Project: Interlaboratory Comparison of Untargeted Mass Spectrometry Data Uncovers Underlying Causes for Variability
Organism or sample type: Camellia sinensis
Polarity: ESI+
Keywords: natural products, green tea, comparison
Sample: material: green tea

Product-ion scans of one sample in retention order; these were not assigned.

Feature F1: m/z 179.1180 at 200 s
97.970   1.00 | 98.962   0.44 | 100.932   0.10 | 100.957   0.06 | 107.087   0.11 | 113.965   0.16 | 123.047   0.08 | 133.030   0.07 | 133.103   0.23 | 137.968   0.10 | 141.959   0.39 | 151.038   0.07 | 161.095   0.10 | 165.021   0.11

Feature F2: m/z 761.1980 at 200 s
139.040   0.19 | 151.041   0.18 | 285.077   0.17 | 289.072   0.58 | 301.072   1.00 | 303.087   0.38 | 305.101   0.14 | 307.080   0.15 | 319.082   0.52 | 439.103   0.37 | 441.114   0.17 | 457.113   0.45 | 593.133   0.15 | 609.124   0.30

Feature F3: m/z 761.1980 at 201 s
139.039   0.18 | 289.071   0.67 | 291.086   0.23 | 301.071   1.00 | 302.075   0.21 | 303.087   0.88 | 305.102   0.39 | 319.082   0.33 | 439.102   0.44 | 441.117   0.56 | 442.122   0.15 | 443.130   0.15 | 471.092   0.25 | 609.125   0.27

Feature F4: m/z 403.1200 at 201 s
283.061   0.37 | 284.061   0.05 | 293.989   0.05 | 313.071   0.22 | 314.073   0.06 | 337.070   0.51 | 338.073   0.08 | 349.070   0.12 | 367.081   1.00 | 368.085   0.17 | 385.093   0.14

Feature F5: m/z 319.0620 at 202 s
123.047   0.11 | 139.038   0.14 | 147.046   0.14 | 148.051   0.09 | 151.041   0.15 | 153.020   0.12 | 154.021   0.08 | 165.054   0.12 | 167.036   1.00 | 168.034   0.10 | 181.046   0.09 | 197.044   0.08 | 245.041   0.11 | 259.056   0.09

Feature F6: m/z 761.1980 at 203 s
139.040   0.17 | 289.071   0.54 | 291.086   0.17 | 301.071   1.00 | 302.074   0.21 | 303.086   0.84 | 304.090   0.15 | 439.102   0.43 | 440.108   0.13 | 441.117   0.42 | 442.122   0.11 | 471.091   0.16 | 609.124   0.38 | 610.126   0.10

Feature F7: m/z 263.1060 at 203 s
101.949   0.04 | 131.051   0.10 | 136.933   0.05 | 189.049   0.06 | 189.082   0.04 | 190.063   0.06 | 203.071   1.00 | 204.077   0.17 | 205.070   0.05

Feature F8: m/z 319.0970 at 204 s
123.045   0.09 | 147.045   0.16 | 165.054   0.17 | 167.035   1.00 | 168.038   0.08 | 179.035   0.04 | 197.044   0.05

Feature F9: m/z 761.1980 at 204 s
139.039   0.16 | 151.040   0.12 | 289.072   0.44 | 291.087   0.14 | 301.071   1.00 | 302.075   0.17 | 303.086   0.51 | 319.082   0.11 | 439.101   0.38 | 440.108   0.14 | 441.116   0.20 | 459.089   0.11 | 609.125   0.34 | 610.125   0.15

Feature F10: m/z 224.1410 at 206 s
79.054   0.12 | 93.070   0.41 | 97.969   0.11 | 101.950   0.07 | 119.050   0.06 | 121.065   0.28 | 126.012   0.05 | 141.960   0.09 | 165.055   1.00 | 166.058   0.12

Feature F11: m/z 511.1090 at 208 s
123.043   0.15 | 139.036   0.07 | 153.019   1.00 | 207.029   0.74 | 219.028   0.13 | 306.066   0.05 | 341.064   0.15 | 359.078   0.19 | 361.088   0.05 | 470.939   0.09

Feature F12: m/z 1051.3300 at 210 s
85.029   0.05 | 145.050   0.08 | 147.045   0.37 | 148.048   0.04 | 163.061   0.05 | 279.085   0.09 | 291.087   0.06 | 303.051   0.44 | 304.054   0.08 | 309.098   1.00 | 310.100   0.15 | 441.139   0.16 | 455.155   0.07

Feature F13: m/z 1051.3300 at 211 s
85.030   0.04 | 145.050   0.08 | 147.045   0.37 | 165.055   0.05 | 279.088   0.08 | 291.088   0.08 | 303.051   0.49 | 304.055   0.07 | 309.097   1.00 | 310.101   0.17 | 441.140   0.19 | 455.158   0.05

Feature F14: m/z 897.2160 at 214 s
123.045   0.52 | 163.040   0.26 | 273.075   0.16 | 285.076   1.00 | 286.079   0.19 | 289.072   0.34 | 301.069   0.23 | 303.091   0.15 | 423.108   0.60 | 424.111   0.16 | 443.099   0.22 | 455.099   0.55 | 456.100   0.17 | 593.129   0.48

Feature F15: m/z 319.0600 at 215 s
123.042   0.08 | 139.039   0.04 | 147.046   0.15 | 165.057   0.15 | 167.036   1.00 | 168.036   0.10 | 179.034   0.04 | 209.044   0.05

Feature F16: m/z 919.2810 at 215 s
85.029   0.08 | 127.039   0.04 | 145.051   0.21 | 147.045   0.49 | 163.059   0.10 | 291.087   0.13 | 303.050   0.45 | 304.052   0.07 | 309.097   1.00 | 310.100   0.17 | 455.158   0.07

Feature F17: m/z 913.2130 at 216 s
139.040   0.18 | 163.041   0.22 | 285.075   0.32 | 289.070   0.51 | 301.072   1.00 | 302.074   0.19 | 319.084   0.16 | 439.104   0.51 | 455.097   0.55 | 456.101   0.15 | 459.091   0.24 | 471.094   0.31 | 609.125   0.63 | 610.124   0.19

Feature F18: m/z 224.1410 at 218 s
60.082   0.04 | 79.055   0.09 | 93.070   0.33 | 97.970   0.13 | 101.952   0.08 | 121.066   0.25 | 141.960   0.11 | 165.055   1.00 | 166.059   0.10

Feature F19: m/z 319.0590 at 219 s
74.968   0.33 | 89.876   0.35 | 98.092   0.31 | 147.041   0.54 | 151.038   0.32 | 153.018   0.49 | 166.030   0.26 | 167.035   1.00 | 173.998   0.26 | 211.143   0.26 | 223.038   0.27 | 259.080   0.66 | 277.186   0.36 | 300.178   0.33

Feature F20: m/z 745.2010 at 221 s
123.045   0.27 | 163.040   0.17 | 273.076   0.16 | 285.077   0.44 | 289.070   0.22 | 291.088   0.16 | 301.071   1.00 | 302.075   0.20 | 303.087   0.94 | 304.090   0.14 | 305.101   0.20 | 423.108   0.38 | 593.129   0.61 | 594.130   0.20

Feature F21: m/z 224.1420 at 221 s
60.080   0.05 | 79.055   0.08 | 93.070   0.27 | 97.969   0.16 | 101.951   0.10 | 119.049   0.04 | 121.066   0.29 | 137.964   0.05 | 141.938   0.06 | 141.959   0.06 | 165.019   0.14 | 165.055   1.00 | 166.060   0.09

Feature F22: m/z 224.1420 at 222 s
79.054   0.13 | 93.070   0.30 | 97.969   0.20 | 101.951   0.12 | 119.050   0.05 | 121.066   0.24 | 141.957   0.05 | 165.018   0.09 | 165.055   1.00 | 166.059   0.08

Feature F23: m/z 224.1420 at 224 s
60.082   0.05 | 79.054   0.10 | 93.071   0.34 | 97.970   0.13 | 101.952   0.12 | 119.048   0.05 | 121.065   0.27 | 137.966   0.05 | 141.960   0.06 | 165.055   1.00 | 166.056   0.10 | 185.052   0.06

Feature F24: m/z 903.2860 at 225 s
85.028   0.10 | 127.038   0.07 | 129.055   0.05 | 145.050   0.20 | 147.046   0.48 | 148.050   0.05 | 163.062   0.09 | 287.055   0.46 | 288.059   0.07 | 291.087   0.14 | 309.098   1.00 | 310.100   0.16 | 311.101   0.05 | 455.156   0.07

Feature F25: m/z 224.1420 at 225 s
58.066   0.05 | 79.054   0.13 | 93.070   0.36 | 97.969   0.18 | 101.951   0.13 | 119.049   0.08 | 121.065   0.30 | 138.973   0.05 | 141.959   0.07 | 165.055   1.00 | 166.059   0.15

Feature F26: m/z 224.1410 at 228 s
58.064   0.05 | 79.055   0.06 | 93.070   0.31 | 97.969   0.14 | 101.951   0.12 | 119.052   0.06 | 121.066   0.30 | 141.934   0.04 | 141.958   0.11 | 165.056   1.00 | 166.060   0.10

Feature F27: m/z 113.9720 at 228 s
58.063   0.23 | 59.071   0.21 | 69.070   0.19 | 70.067   0.13 | 72.937   1.00 | 73.937   0.34 | 77.002   0.19 | 77.037   0.34 | 81.994   0.24 | 93.953   0.34 | 102.055   0.14

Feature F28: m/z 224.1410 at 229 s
79.055   0.08 | 93.070   0.27 | 97.968   0.16 | 101.950   0.13 | 121.065   0.31 | 141.960   0.08 | 165.055   1.00 | 166.059   0.10

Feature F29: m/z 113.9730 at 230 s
58.067   1.00 | 58.090   0.06 | 59.071   0.12 | 63.023   0.12 | 72.939   0.56 | 73.046   0.11 | 74.941   0.16 | 75.025   0.11 | 77.040   0.68 | 89.039   0.26 | 90.044   0.16 | 91.054   0.11 | 110.988   0.15

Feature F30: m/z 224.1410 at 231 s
79.054   0.06 | 91.054   0.04 | 93.070   0.33 | 97.969   0.19 | 101.951   0.11 | 119.050   0.05 | 121.066   0.29 | 122.069   0.05 | 141.961   0.07 | 165.055   1.00 | 166.060   0.11

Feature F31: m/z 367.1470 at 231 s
159.094   0.05 | 163.040   1.00 | 164.044   0.12 | 188.072   0.19 | 205.097   0.11

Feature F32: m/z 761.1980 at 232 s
123.045   0.09 | 139.040   0.12 | 285.077   0.11 | 289.070   0.15 | 291.084   0.10 | 301.071   0.54 | 302.075   0.08 | 303.086   1.00 | 304.090   0.21 | 319.081   0.50 | 320.084   0.09 | 439.101   0.08 | 459.093   0.08 | 471.094   0.10

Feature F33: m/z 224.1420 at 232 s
79.055   0.11 | 93.070   0.38 | 97.969   0.13 | 101.950   0.11 | 119.050   0.04 | 121.066   0.34 | 141.960   0.10 | 165.055   1.00 | 166.054   0.06

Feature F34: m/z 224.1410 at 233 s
58.065   0.05 | 79.054   0.07 | 93.070   0.27 | 97.970   0.10 | 101.951   0.13 | 119.051   0.04 | 121.065   0.29 | 141.960   0.06 | 165.055   1.00 | 166.061   0.10 | 182.962   0.04

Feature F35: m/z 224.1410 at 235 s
60.081   0.08 | 79.055   0.09 | 93.070   0.29 | 97.970   0.14 | 101.951   0.20 | 119.051   0.06 | 121.066   0.35 | 141.958   0.08 | 165.055   1.00 | 166.057   0.12

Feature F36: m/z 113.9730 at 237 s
53.018   0.37 | 58.063   0.28 | 59.080   0.32 | 65.041   0.27 | 72.940   0.50 | 74.938   0.26 | 75.025   0.21 | 77.040   1.00 | 91.003   0.23 | 92.000   0.45 | 113.971   0.57

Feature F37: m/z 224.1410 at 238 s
58.064   0.04 | 79.055   0.08 | 93.071   0.31 | 97.969   0.16 | 101.950   0.16 | 119.049   0.06 | 121.066   0.32 | 137.963   0.06 | 141.961   0.07 | 165.056   1.00 | 166.059   0.07

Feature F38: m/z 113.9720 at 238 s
56.963   0.17 | 58.066   1.00 | 59.072   0.26 | 72.939   0.74 | 77.038   0.38 | 77.045   0.16 | 82.004   0.11 | 91.003   0.38 | 91.047   0.28 | 98.963   0.12 | 102.057   0.10

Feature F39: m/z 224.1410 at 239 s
79.055   0.06 | 93.071   0.27 | 94.073   0.06 | 97.969   0.10 | 101.950   0.14 | 121.066   0.27 | 141.959   0.04 | 165.056   1.00 | 166.059   0.09

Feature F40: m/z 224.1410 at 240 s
79.055   0.05 | 93.070   0.33 | 97.969   0.17 | 101.951   0.16 | 119.052   0.06 | 121.066   0.35 | 141.960   0.05 | 154.051   0.09 | 163.006   0.04 | 165.056   1.00 | 166.058   0.11 | 172.012   0.05 | 182.960   0.04

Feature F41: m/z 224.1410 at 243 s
58.064   0.06 | 79.055   0.06 | 93.070   0.30 | 97.970   0.13 | 101.950   0.11 | 119.051   0.06 | 121.065   0.33 | 122.069   0.05 | 137.966   0.05 | 141.960   0.06 | 165.055   1.00 | 166.057   0.09 | 182.963   0.07

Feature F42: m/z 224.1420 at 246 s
79.054   0.08 | 93.071   0.28 | 94.073   0.05 | 97.970   0.14 | 101.950   0.18 | 119.050   0.05 | 121.065   0.31 | 141.959   0.08 | 142.975   0.04 | 165.056   1.00 | 166.060   0.14

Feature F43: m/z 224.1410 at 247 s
58.065   0.04 | 79.056   0.07 | 93.071   0.30 | 97.968   0.11 | 101.951   0.14 | 119.050   0.05 | 121.066   0.23 | 141.960   0.09 | 165.055   1.00 | 166.059   0.10

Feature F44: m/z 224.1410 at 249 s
79.055   0.11 | 93.071   0.26 | 97.970   0.14 | 101.950   0.16 | 121.065   0.29 | 141.934   0.04 | 141.957   0.07 | 165.055   1.00 | 166.055   0.08

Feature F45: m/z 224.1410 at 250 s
58.065   0.05 | 79.055   0.07 | 93.070   0.31 | 97.970   0.13 | 101.951   0.12 | 121.065   0.22 | 165.056   1.00 | 166.060   0.09

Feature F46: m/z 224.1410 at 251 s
79.054   0.07 | 91.055   0.05 | 93.070   0.33 | 97.970   0.14 | 101.951   0.12 | 119.050   0.06 | 121.066   0.31 | 141.960   0.10 | 165.056   1.00 | 166.060   0.09 | 182.963   0.04

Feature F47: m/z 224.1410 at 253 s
79.056   0.08 | 93.070   0.31 | 97.969   0.13 | 101.950   0.14 | 119.048   0.05 | 121.066   0.20 | 137.964   0.05 | 141.957   0.05 | 165.055   1.00 | 166.061   0.10 | 182.964   0.05

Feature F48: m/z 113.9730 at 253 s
58.063   0.19 | 59.071   0.38 | 59.077   0.25 | 64.003   0.11 | 71.935   0.49 | 72.937   0.41 | 73.935   0.09 | 76.027   0.27 | 77.040   1.00 | 90.059   0.19 | 98.984   0.39

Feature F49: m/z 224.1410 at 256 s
58.065   0.04 | 79.055   0.09 | 93.071   0.33 | 97.968   0.11 | 101.950   0.19 | 119.050   0.05 | 121.066   0.34 | 141.960   0.07 | 165.055   1.00 | 166.059   0.12 | 167.062   0.48 | 185.071   0.07 | 195.056   0.51 | 213.067   0.05

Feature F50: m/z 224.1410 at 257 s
79.055   0.11 | 93.071   0.32 | 97.969   0.17 | 101.950   0.20 | 119.050   0.06 | 121.066   0.29 | 141.958   0.10 | 165.055   1.00 | 166.059   0.11 | 167.062   0.10 | 195.054   0.05

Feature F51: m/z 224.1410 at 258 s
79.054   0.06 | 93.070   0.32 | 97.970   0.16 | 101.950   0.14 | 121.066   0.24 | 141.960   0.06 | 165.056   1.00 | 166.060   0.07

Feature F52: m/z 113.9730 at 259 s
58.067   0.87 | 59.074   0.66 | 67.054   0.46 | 72.046   0.35 | 72.940   0.53 | 77.039   1.00 | 77.049   0.27 | 82.999   0.51 | 89.046   0.63 | 96.094   0.26 | 97.853   0.61

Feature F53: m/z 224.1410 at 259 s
79.055   0.06 | 93.071   0.28 | 97.969   0.11 | 101.950   0.09 | 119.050   0.05 | 121.065   0.29 | 141.960   0.08 | 165.056   1.00 | 166.059   0.10

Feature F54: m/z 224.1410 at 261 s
58.065   0.05 | 79.055   0.07 | 93.070   0.36 | 97.970   0.11 | 101.952   0.16 | 119.049   0.06 | 121.065   0.30 | 122.068   0.07 | 141.960   0.09 | 165.055   1.00 | 166.060   0.09

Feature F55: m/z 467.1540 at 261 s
131.050   0.75 | 132.053   0.05 | 163.040   1.00 | 164.044   0.15 | 287.093   0.24 | 288.097   0.05 | 317.102   0.05 | 319.082   0.50 | 320.086   0.10

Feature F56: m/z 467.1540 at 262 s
131.050   0.68 | 132.054   0.07 | 163.039   1.00 | 164.043   0.12 | 287.090   0.15 | 317.097   0.05 | 319.081   0.51 | 320.084   0.07

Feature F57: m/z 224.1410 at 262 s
79.055   0.07 | 93.071   0.35 | 97.969   0.15 | 101.950   0.18 | 119.051   0.04 | 121.065   0.29 | 141.959   0.06 | 165.056   1.00 | 166.059   0.10

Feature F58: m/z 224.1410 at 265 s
79.054   0.11 | 93.071   0.31 | 94.074   0.04 | 97.969   0.11 | 101.951   0.23 | 119.048   0.05 | 121.065   0.24 | 141.961   0.05 | 165.056   1.00 | 166.059   0.13

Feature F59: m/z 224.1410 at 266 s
58.066   0.06 | 60.081   0.04 | 79.056   0.08 | 93.070   0.31 | 97.970   0.08 | 101.950   0.13 | 121.066   0.22 | 165.056   1.00 | 166.060   0.08

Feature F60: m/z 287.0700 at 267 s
111.009   0.09 | 119.047   0.12 | 123.046   0.31 | 139.039   1.00 | 163.120   0.11 | 163.145   0.11 | 165.059   0.14 | 165.909   0.09 | 205.047   0.09 | 206.935   0.16 | 245.000   0.13 | 249.048   0.29 | 249.867   0.14 | 257.211   0.17

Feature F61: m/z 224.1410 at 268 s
79.054   0.08 | 93.070   0.30 | 97.969   0.12 | 101.950   0.17 | 121.066   0.27 | 141.959   0.08 | 165.055   1.00 | 166.059   0.09

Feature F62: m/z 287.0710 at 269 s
64.040   0.12 | 123.042   0.19 | 135.080   0.12 | 139.042   1.00 | 163.034   0.18 | 165.914   0.14 | 166.970   0.10 | 179.066   0.14 | 196.851   0.13 | 206.971   0.11 | 214.076   0.14 | 247.034   0.12 | 249.047   0.29 | 250.054   0.13

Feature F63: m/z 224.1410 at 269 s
79.055   0.13 | 93.071   0.38 | 97.971   0.13 | 101.950   0.19 | 119.049   0.05 | 121.066   0.36 | 154.050   0.16 | 165.055   1.00 | 166.058   0.12

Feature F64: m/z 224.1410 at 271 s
79.053   0.10 | 91.055   0.04 | 93.071   0.30 | 97.968   0.10 | 101.951   0.18 | 119.049   0.04 | 121.065   0.26 | 141.936   0.04 | 141.957   0.06 | 142.977   0.04 | 165.055   1.00 | 166.058   0.12

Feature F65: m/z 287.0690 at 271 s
123.042   0.16 | 123.114   0.09 | 139.040   1.00 | 165.054   0.27 | 167.038   0.13 | 173.917   0.14 | 177.168   0.09 | 184.133   0.09 | 205.053   0.08 | 206.067   0.16 | 207.071   0.18 | 231.121   0.19 | 247.014   0.20 | 249.048   0.33

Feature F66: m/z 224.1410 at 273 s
79.055   0.08 | 93.070   0.36 | 97.970   0.08 | 101.950   0.18 | 119.048   0.04 | 121.066   0.27 | 141.961   0.06 | 149.006   0.04 | 163.005   0.10 | 165.056   1.00 | 166.058   0.11

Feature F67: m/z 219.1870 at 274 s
118.922   0.09 | 119.050   0.08 | 119.087   0.04 | 135.043   0.04 | 136.931   0.47 | 163.039   0.04 | 178.122   0.10 | 203.143   1.00 | 204.148   0.19

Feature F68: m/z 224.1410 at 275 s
79.055   0.06 | 93.070   0.38 | 97.969   0.07 | 101.950   0.17 | 119.051   0.05 | 121.066   0.35 | 141.959   0.04 | 149.008   0.08 | 153.996   0.05 | 158.012   0.05 | 163.005   0.16 | 165.055   1.00 | 166.059   0.10 | 172.012   0.08

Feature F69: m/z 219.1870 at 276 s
92.993   0.05 | 111.001   0.07 | 118.920   0.10 | 119.051   0.12 | 135.043   0.06 | 136.931   1.00 | 153.030   0.08 | 163.040   0.10 | 178.123   0.21 | 197.014   0.06 | 198.991   0.05 | 203.141   0.52 | 203.179   0.05 | 204.151   0.07

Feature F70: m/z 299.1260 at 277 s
211.057   1.00 | 225.076   0.26 | 271.081   0.46 | 286.046   0.17

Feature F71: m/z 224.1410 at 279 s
79.055   0.09 | 93.070   0.27 | 97.969   0.07 | 101.950   0.13 | 119.050   0.05 | 121.065   0.21 | 165.055   1.00 | 166.058   0.10

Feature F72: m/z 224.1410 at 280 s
79.055   0.11 | 93.071   0.33 | 97.969   0.08 | 101.950   0.13 | 119.048   0.06 | 121.066   0.36 | 165.055   1.00 | 166.059   0.08 | 208.171   0.04

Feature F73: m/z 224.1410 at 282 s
60.081   0.05 | 79.055   0.06 | 93.070   0.36 | 97.968   0.12 | 101.951   0.22 | 119.049   0.05 | 121.066   0.28 | 165.055   1.00 | 166.060   0.14

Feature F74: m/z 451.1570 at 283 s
131.049   0.96 | 132.053   0.09 | 147.045   1.00 | 148.047   0.14 | 263.129   0.04 | 287.092   0.25 | 288.097   0.05 | 303.086   0.63 | 304.090   0.06 | 371.164   0.04 | 413.269   0.14

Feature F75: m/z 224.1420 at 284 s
79.056   0.08 | 93.070   0.33 | 97.969   0.07 | 101.950   0.14 | 119.051   0.06 | 121.065   0.26 | 165.055   1.00 | 166.059   0.09

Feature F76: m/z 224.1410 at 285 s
58.067   0.04 | 60.081   0.04 | 79.055   0.08 | 93.071   0.31 | 97.968   0.06 | 101.951   0.10 | 119.050   0.04 | 121.065   0.26 | 165.055   1.00 | 166.061   0.09

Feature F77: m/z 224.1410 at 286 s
79.054   0.11 | 93.070   0.32 | 97.969   0.08 | 101.951   0.09 | 119.049   0.05 | 121.066   0.30 | 165.055   1.00 | 166.060   0.08

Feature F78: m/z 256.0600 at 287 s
136.932   0.05 | 165.977   0.04 | 194.010   1.00 | 195.013   0.12 | 196.006   0.09

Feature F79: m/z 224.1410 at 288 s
79.056   0.10 | 93.071   0.30 | 94.074   0.05 | 97.968   0.07 | 101.951   0.17 | 119.052   0.05 | 121.065   0.26 | 141.960   0.05 | 165.055   1.00 | 166.060   0.09

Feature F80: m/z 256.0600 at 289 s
136.931   0.10 | 165.978   0.04 | 194.009   1.00 | 195.012   0.12 | 196.006   0.08

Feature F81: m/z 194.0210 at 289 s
71.951   0.08 | 72.937   0.09 | 110.070   0.06 | 113.964   0.41 | 135.044   0.19 | 138.067   1.00 | 139.071   0.08 | 165.978   0.06

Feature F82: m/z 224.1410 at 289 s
60.081   0.05 | 79.055   0.12 | 91.055   0.04 | 93.070   0.31 | 97.970   0.10 | 101.950   0.14 | 119.051   0.07 | 121.066   0.30 | 165.055   1.00 | 166.058   0.09

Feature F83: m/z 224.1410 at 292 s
79.054   0.08 | 93.071   0.35 | 101.951   0.13 | 121.065   0.28 | 165.055   1.00 | 166.058   0.10

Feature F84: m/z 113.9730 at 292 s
71.940   0.08 | 71.952   0.13 | 75.009   0.08 | 77.039   1.00 | 82.991   0.14

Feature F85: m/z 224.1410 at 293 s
79.055   0.05 | 93.070   0.31 | 97.968   0.05 | 101.949   0.10 | 119.047   0.04 | 121.065   0.27 | 122.065   0.05 | 165.055   1.00 | 166.059   0.07

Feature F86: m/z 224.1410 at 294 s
93.070   0.29 | 101.951   0.10 | 119.049   0.08 | 121.065   0.28 | 138.970   0.04 | 165.055   1.00 | 166.057   0.14

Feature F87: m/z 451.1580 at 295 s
131.051   0.90 | 132.053   0.07 | 147.045   1.00 | 148.048   0.05 | 165.048   0.06 | 287.090   0.12 | 303.086   0.46 | 304.090   0.10 | 370.838   0.05 | 413.264   0.12

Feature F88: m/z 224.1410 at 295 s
79.054   0.06 | 93.070   0.30 | 101.950   0.14 | 119.051   0.05 | 121.066   0.26 | 137.964   0.04 | 165.055   1.00 | 166.060   0.08

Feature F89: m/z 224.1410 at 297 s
79.055   0.07 | 93.070   0.30 | 97.969   0.06 | 101.951   0.15 | 119.048   0.05 | 121.066   0.31 | 122.069   0.05 | 165.055   1.00 | 166.058   0.10

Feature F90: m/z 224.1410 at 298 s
79.054   0.08 | 93.070   0.31 | 97.968   0.04 | 101.950   0.14 | 121.065   0.34 | 141.960   0.04 | 165.055   1.00 | 166.059   0.10

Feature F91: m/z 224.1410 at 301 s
60.081   0.05 | 79.055   0.08 | 93.071   0.22 | 101.950   0.16 | 121.065   0.24 | 165.056   1.00 | 166.060   0.11
